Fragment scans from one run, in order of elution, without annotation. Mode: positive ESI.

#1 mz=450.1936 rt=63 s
103.936 4.68
204.097 6.36
221.124 6.04
246.119 13.12
263.146 27.27
285.756 4.81
313.102 8.14
313.117 7.61
313.132 5.65
408.172 10.48
433.167 12.65
450.194 100.00

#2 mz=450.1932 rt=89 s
109.938 3.18
126.842 3.02
141.989 3.23
144.029 3.45
186.088 4.99
221.124 17.72
246.119 18.38
263.146 28.86
309.226 3.28
313.158 4.24
350.422 3.38
408.172 6.74
433.167 10.33
450.194 100.00

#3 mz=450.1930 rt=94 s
141.027 2.83
186.087 2.65
204.098 7.62
221.124 10.97
246.120 16.10
249.990 2.77
263.146 26.66
269.004 2.84
275.222 3.12
283.811 3.27
313.218 3.83
408.173 10.89
433.168 8.84
450.194 100.00

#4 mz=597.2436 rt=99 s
144.065 4.97
186.087 31.47
203.114 6.87
204.098 6.68
221.124 21.64
228.109 5.09
229.093 6.83
245.136 6.92
246.119 37.55
263.146 100.00
421.182 5.55
438.209 16.64
448.193 5.47
597.244 34.94

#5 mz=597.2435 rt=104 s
186.087 36.72
203.113 4.92
204.097 10.88
221.124 26.49
228.108 6.22
229.093 6.14
245.136 8.26
246.119 45.29
263.146 100.00
264.149 5.11
421.182 5.41
438.209 24.51
448.191 4.98
597.244 36.99

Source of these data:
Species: Mus musculus
MS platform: Q Exactive
Material: primary neuronal culture
Method: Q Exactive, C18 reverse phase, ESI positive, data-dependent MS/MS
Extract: methanol-water (1:1), C18 fractions
Project: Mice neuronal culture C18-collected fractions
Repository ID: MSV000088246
